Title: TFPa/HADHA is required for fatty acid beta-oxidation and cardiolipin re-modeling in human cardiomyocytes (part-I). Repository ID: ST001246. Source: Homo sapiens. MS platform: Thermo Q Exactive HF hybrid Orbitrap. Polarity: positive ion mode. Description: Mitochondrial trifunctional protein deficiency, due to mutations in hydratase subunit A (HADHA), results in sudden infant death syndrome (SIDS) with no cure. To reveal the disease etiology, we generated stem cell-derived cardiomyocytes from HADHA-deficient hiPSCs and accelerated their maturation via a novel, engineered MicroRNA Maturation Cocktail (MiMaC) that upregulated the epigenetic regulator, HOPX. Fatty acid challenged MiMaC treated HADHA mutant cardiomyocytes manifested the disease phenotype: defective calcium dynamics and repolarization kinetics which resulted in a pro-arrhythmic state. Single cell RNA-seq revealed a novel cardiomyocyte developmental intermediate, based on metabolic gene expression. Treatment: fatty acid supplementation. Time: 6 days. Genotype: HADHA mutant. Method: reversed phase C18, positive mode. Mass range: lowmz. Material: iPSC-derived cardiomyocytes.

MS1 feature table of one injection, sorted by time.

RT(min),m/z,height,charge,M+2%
11.97,214.0703,2.7e5,-,-
11.97,213.2309,2.4e5,-,-
11.97,214.9528,2.1e5,-,-
11.97,967.8640,1.9e5,-,-
11.97,1059.0023,1.8e5,1,-
11.97,448.3500,1.5e5,-,-
11.98,963.9135,8.4e5,1,-
11.98,936.8949,3.8e5,1,-
12.00,214.0306,1.9e5,-,-
12.01,1040.9553,2.3e5,1,-
12.01,198.8622,2.2e5,-,-
12.01,515.4123,1.6e5,-,-
12.01,436.3254,1.6e5,-,-
12.03,214.1473,2.3e5,-,-
12.03,841.7970,2.0e5,1,-
12.04,836.8426,1.2e6,1,16
12.04,920.8984,2.2e5,-,-
12.04,149.0167,4.0e5,-,-
12.04,314.7790,1.9e5,-,-
12.04,136.1120,1.8e5,-,-
12.04,217.9668,1.8e5,-,-
12.04,138.9065,1.6e5,-,-
12.05,130.1621,6.0e5,-,-
12.05,269.2262,2.0e5,-,-
12.06,214.0705,2.9e5,-,-
12.06,214.1016,1.2e6,-,-
12.06,149.0300,3.8e5,-,-
12.06,214.0667,2.1e5,-,-
12.06,359.0993,1.8e5,-,-
12.07,1066.9526,4.9e5,1,32
12.07,1017.9610,3.4e5,-,-
12.07,1092.9681,3.2e5,1,-
12.07,1043.9761,2.5e5,-,-
12.07,213.2326,2.2e5,-,-
12.07,1042.9717,2.1e5,-,-
12.07,214.9542,2.0e5,-,-
12.07,1118.9807,1.9e5,1,-
12.08,214.0738,4.0e5,-,-
12.08,793.6843,1.5e5,1,-
12.08,850.8582,8.0e5,1,21
12.09,369.3516,5.9e5,1,-
12.09,990.9418,4.8e5,1,-
12.09,1016.9574,4.6e5,-,-
12.09,964.9240,2.7e5,-,-
12.10,132.1382,1.2e6,-,-
12.10,374.7346,1.5e5,-,-
12.11,135.0837,7.1e5,-,-
12.11,213.1600,4.7e5,-,-
12.13,864.8744,1.7e6,1,24
12.14,131.1562,2.8e5,-,-
12.14,283.8397,1.8e5,-,-
12.14,226.2172,1.5e5,-,-
12.15,213.1611,4.7e5,-,-
12.15,142.9964,1.8e5,-,-
12.15,217.9696,1.6e5,-,-
12.16,878.8889,7.7e5,1,19
12.16,149.0303,4.2e5,-,-
12.16,1094.9816,3.0e5,1,-
12.16,214.1088,2.5e5,-,-
12.17,210.3118,1.6e5,-,-
12.18,506.4205,2.7e5,-,-
12.18,415.2115,1.8e5,-,-
12.18,1092.9660,1.6e5,-,-
12.18,186.0531,1.6e5,-,-
12.20,892.9054,1.5e6,1,23
12.20,130.1620,9.1e5,-,-
12.20,962.9822,2.0e5,-,-
12.20,137.0710,1.9e5,-,-
12.20,218.0844,3.3e5,-,-
12.20,371.2402,2.9e5,-,-
12.20,465.3765,2.1e5,-,-
12.20,315.2310,2.1e5,-,-
12.20,214.0310,1.8e5,-,-
12.21,338.3414,6.2e5,-,-
12.21,501.4081,2.0e5,-,-
12.21,190.0499,2.0e5,-,-
12.21,751.5616,1.8e5,-,-
12.21,1020.9862,1.5e5,-,-
12.22,233.1121,5.6e5,-,-
12.23,279.1770,6.8e5,-,-
12.23,906.9203,6.4e5,1,-
12.23,210.0583,2.6e5,-,-
12.23,201.0580,2.2e5,-,-
12.23,168.0371,1.9e5,-,-
12.23,331.2480,1.8e5,-,-
12.23,214.1119,1.7e5,-,-
12.23,532.4392,7.3e5,-,-
12.23,480.3954,5.1e5,-,-
12.23,382.2856,2.0e5,-,-
12.23,602.5171,2.0e5,-,-
12.23,494.4112,1.8e5,-,-
12.23,764.5734,1.6e5,-,-
12.24,156.1382,1.5e5,-,-
12.25,214.1014,1.0e6,-,-
12.25,214.1053,5.0e5,-,-
12.25,279.1308,1.5e5,-,-
12.25,920.9360,9.0e5,1,31
12.26,151.0303,2.2e5,-,-
12.26,210.3122,1.6e5,-,-
12.27,232.1194,1.1e6,-,-
